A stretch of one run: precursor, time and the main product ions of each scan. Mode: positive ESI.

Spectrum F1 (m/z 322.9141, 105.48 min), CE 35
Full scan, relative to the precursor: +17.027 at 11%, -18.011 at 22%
177.0500 1
225.0856 2
262.0461 1
264.8797 3
276.8327 1
279.0843 2
280.2554 2
281.1746 3
282.0193 2
287.2379 1
290.9095 1
294.0224 1
295.2605 4
302.0657 2
302.8538 1
304.1495 23
304.9379 100
308.2335 1
309.2662 2
313.0201 4
314.1129 2

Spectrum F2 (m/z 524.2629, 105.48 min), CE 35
228.0728 7
228.9619 10
271.1556 40
288.1991 50
418.2593 23
419.0359 6
420.0160 100
434.3785 5
435.1712 9
436.9686 5
450.7976 10
453.4565 28
464.0260 12
464.9007 92
465.8408 11
477.8305 17
478.8958 7
489.3428 21
503.1868 7
506.2785 22
507.3412 23
515.7703 8

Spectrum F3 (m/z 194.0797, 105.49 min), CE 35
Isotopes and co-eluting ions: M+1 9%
109.0357 38
109.9677 1
113.8754 11
119.9519 3
121.9643 3
123.0094 5
132.0046 1
136.9320 100
138.1199 11
149.0140 14
150.0148 5
150.9337 1
155.0295 3
165.0410 61
166.0270 23
175.9767 9
178.9684 12

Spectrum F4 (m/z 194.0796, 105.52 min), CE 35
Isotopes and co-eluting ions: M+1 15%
90.9620 1
108.8880 47
113.8939 17
115.9149 1
119.9445 1
120.9958 1
123.0576 8
133.9039 4
136.9678 100
137.9727 4
149.0114 11
149.9172 11
154.9554 4
165.0262 69
165.9844 36
175.9590 13
178.0462 1
179.1015 9

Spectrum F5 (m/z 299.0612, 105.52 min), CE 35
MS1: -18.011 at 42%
109.1481 7
198.1049 4
198.9979 3
201.0286 5
225.9130 3
228.0287 6
238.9544 22
252.9890 5
255.1526 15
257.1442 10
260.8427 5
267.0287 5
268.2651 9
271.1825 7
276.1477 24
277.9768 5
279.0143 15
280.9332 100
281.9134 10
283.1998 6
284.1767 7
289.8659 10

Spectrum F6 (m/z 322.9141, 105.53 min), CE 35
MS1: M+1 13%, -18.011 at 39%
157.0860 1
181.8876 1
240.0149 2
241.1215 1
248.8953 1
251.2119 1
264.0602 5
264.9766 3
278.9838 7
281.2737 1
291.2367 2
295.1221 2
302.7345 2
304.8423 100
305.6793 2
306.3342 2
307.9954 2
312.0504 2
313.7790 7
320.0165 1

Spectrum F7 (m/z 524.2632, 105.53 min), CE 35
271.1556 40
288.1805 50
376.2317 9
405.9310 8
419.9676 100
420.9288 8
435.1378 20
436.0389 6
451.9439 5
453.4585 14
464.9459 72
466.0366 6
479.0035 4
479.7431 4
481.1919 5
482.6518 5
488.7386 8
495.1252 6
496.9732 6
506.1230 17
507.1793 21
515.2165 8

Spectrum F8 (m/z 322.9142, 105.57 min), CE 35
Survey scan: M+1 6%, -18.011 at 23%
154.0150 3
211.2372 1
240.9785 2
242.9360 2
248.8882 1
261.0552 1
263.8742 5
264.8866 3
266.1413 2
267.0621 1
274.7932 2
279.1395 4
281.9960 2
294.8721 2
302.7519 5
304.3064 25
305.0037 100
306.9825 3
308.2948 4
313.2072 1
313.9976 6

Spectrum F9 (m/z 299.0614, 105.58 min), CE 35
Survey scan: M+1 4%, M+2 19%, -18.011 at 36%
109.0837 2
160.8922 3
200.9655 4
218.2254 3
226.9844 7
232.0028 4
239.1637 5
241.2331 3
243.0601 4
257.0195 12
257.8315 8
268.2137 8
270.9791 13
272.1967 7
278.2411 13
279.2047 16
281.0420 100
289.9530 19
297.3640 7

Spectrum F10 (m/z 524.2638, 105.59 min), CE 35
228.9836 10
271.1929 58
288.2571 55
361.8281 7
405.9294 17
419.9238 100
420.9150 9
434.9892 21
450.8571 7
452.6967 8
453.3405 20
462.9768 6
463.8607 12
464.8892 82
465.9203 18
477.7021 12
479.7921 12
481.8647 10
489.3943 32
506.0811 42
507.1935 10
514.8377 7

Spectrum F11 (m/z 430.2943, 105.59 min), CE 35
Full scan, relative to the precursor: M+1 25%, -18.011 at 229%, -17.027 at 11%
134.9955 1
173.9709 1
175.2068 1
328.0832 2
337.3652 13
341.7699 1
344.8999 2
357.0986 1
387.0911 2
388.1243 2
388.9160 1
390.8719 2
393.7240 1
395.2698 1
406.3297 3
410.0024 2
411.6681 16
412.3426 100
413.0573 3
415.2914 2
421.1899 4
422.0838 3

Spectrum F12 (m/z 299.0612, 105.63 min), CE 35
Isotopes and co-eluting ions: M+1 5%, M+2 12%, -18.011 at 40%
158.8485 4
197.0779 4
212.0283 4
226.2489 4
229.2737 4
236.1299 2
240.8972 5
252.9368 11
255.0317 8
256.8984 8
257.8193 17
266.0143 5
269.1807 9
271.7108 6
278.9928 32
281.1180 100
282.2600 2
287.6949 3
289.6867 8

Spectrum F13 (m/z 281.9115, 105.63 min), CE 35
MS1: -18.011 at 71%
248.9252 7
250.1555 1
263.8378 5
265.0610 100
266.1198 31
267.1624 1

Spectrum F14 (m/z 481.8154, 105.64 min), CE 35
324.1576 3
325.1633 3
372.1927 6
377.3474 9
378.0296 33
391.8891 100
393.4653 3
401.7170 2
408.0290 9
422.8383 65
425.6952 3
435.7095 15
436.7007 10
438.0178 17
439.1183 9
439.8954 9
453.6979 7
457.7204 3
459.3891 3
463.2964 30
464.0243 18
466.7929 10

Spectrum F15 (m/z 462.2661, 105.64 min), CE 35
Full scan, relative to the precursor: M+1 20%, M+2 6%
208.0085 6
211.2107 5
248.0619 4
265.0801 3
295.3274 3
319.3669 29
333.0380 5
337.3849 100
376.9169 9
388.1011 7
388.8914 15
393.9724 2
400.6761 5
401.8024 4
406.3032 4
415.8778 3
417.8665 16
418.8704 33
420.0199 5
420.8529 16
426.3538 3
444.2255 18

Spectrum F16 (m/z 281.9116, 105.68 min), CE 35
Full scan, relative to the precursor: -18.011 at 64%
249.0328 7
250.0374 1
254.1532 1
263.1932 1
263.8902 5
265.0212 100
266.1450 28
267.0139 1

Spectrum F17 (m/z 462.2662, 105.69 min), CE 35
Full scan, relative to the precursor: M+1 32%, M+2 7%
241.0870 4
264.1750 4
337.2735 100
359.0040 6
373.0529 3
376.7574 11
387.9352 4
388.8860 20
389.7873 3
406.7318 6
415.8917 5
417.8957 10
419.0028 31
419.8333 4
420.7426 19
433.4281 3
436.4261 15
438.8422 3
440.9355 4
443.9831 25
444.8789 3
447.3267 3

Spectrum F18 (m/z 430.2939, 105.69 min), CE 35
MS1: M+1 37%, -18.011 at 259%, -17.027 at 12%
229.1521 2
254.1169 1
278.0096 2
286.8563 2
308.3106 2
337.3829 11
354.4208 1
355.2972 3
369.3627 6
374.1728 2
376.2593 1
383.9674 1
386.7845 11
388.2979 5
388.9209 1
396.0821 2
411.6614 17
412.3674 100
413.0026 2
421.2722 8
421.9794 2
422.6654 2

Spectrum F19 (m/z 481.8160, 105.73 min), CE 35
356.3252 3
377.0252 4
377.9409 42
391.9687 100
394.8562 3
407.9546 8
410.2520 6
422.7884 58
423.4268 2
435.3344 3
436.2119 5
436.9929 7
438.0193 10
439.1457 7
439.9684 15
454.0623 3
457.2487 4
461.1050 5
464.4082 9
467.7945 3
472.3570 6
478.3122 3

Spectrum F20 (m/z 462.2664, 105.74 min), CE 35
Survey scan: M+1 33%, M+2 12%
207.9401 4
213.0918 6
337.3395 100
376.1342 9
376.8556 16
388.7687 22
400.1999 4
403.7588 7
405.0381 12
406.4643 3
408.2782 5
415.8963 8
418.0225 6
418.9091 53
419.8817 7
420.8888 28
433.9273 3
443.9026 18
447.0480 4
447.6626 6
453.7299 6
455.3687 4

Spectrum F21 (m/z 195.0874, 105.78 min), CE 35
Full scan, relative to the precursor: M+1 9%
109.9739 2
137.9902 100
151.0533 4
176.9528 3
193.0594 1

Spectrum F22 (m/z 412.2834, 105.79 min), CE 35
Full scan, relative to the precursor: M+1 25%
158.0669 2
173.9513 3
215.1253 1
224.0689 3
227.1780 5
230.1773 1
232.9576 1
241.1812 4
244.0864 1
248.9539 2
293.3001 1
327.2455 2
337.3045 100
337.9148 2
352.2615 2
353.2469 4
366.2644 13
367.2858 5
368.0713 3
390.9752 3
394.1078 50
395.2030 22

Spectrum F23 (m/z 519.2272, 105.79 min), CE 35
249.1935 1
332.6963 1
334.0980 1
376.9429 1
383.1628 1
428.7770 1
433.8442 1
444.6903 1
455.0076 1
457.9421 2
460.9329 13
475.9316 3
477.2142 5
477.9230 9
483.3369 10
495.9725 2
501.3508 100
509.6694 4
512.5931 2

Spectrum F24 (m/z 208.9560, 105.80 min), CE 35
190.9307 100
192.9957 6

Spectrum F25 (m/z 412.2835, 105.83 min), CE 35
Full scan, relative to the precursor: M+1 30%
175.2108 11
185.2022 12
189.1872 6
209.9034 12
213.2083 9
215.2328 10
227.0647 22
239.1369 6
242.0857 9
280.2247 8
309.8261 7
319.3821 79
325.2260 7
350.2558 11
353.0600 11
366.0672 10
367.0782 16
380.2796 8
382.2132 10
394.2884 100
395.2731 44
397.7298 6

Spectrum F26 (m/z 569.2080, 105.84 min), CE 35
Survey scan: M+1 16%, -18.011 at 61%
464.9877 7
480.7528 3
495.0353 7
504.1159 10
507.3078 6
508.5472 6
524.8774 8
533.4630 33
534.4106 10
535.0547 4
539.2040 4
551.1719 100
551.7755 6
553.2891 5
554.3497 17
560.5193 4

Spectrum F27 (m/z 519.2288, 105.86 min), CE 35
415.7842 9
417.1412 3
429.0324 3
445.8829 2
460.8158 20
475.0243 5
475.8326 7
477.8931 15
483.1121 13
483.7817 1
490.7828 4
491.7526 2
501.3278 100
509.6026 2
510.9022 4

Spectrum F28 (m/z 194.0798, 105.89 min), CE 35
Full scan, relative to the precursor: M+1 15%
109.0182 55
113.8906 5
122.0850 2
131.9621 2
136.9619 100
138.0965 7
149.1070 18
151.9547 1
152.9219 1
165.0847 64
166.0833 21
175.8568 10
179.0529 6

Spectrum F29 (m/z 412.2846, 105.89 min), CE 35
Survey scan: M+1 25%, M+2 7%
145.1723 2
161.0594 2
174.0466 5
197.2514 3
241.0797 3
311.2444 2
322.3563 2
323.1048 3
337.3437 100
355.9630 3
363.8492 2
366.2977 18
368.0034 5
369.1774 2
369.9989 2
376.2255 2
383.8244 5
394.1538 45
395.2763 20
396.2993 2
402.7783 3
408.0356 2

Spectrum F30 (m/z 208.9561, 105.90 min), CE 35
190.9703 100
192.9608 5

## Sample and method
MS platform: LTQ-FT (Thermo Fisher Scientific)
Sample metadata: blank injection
Study: LC-MS analysis of parsley
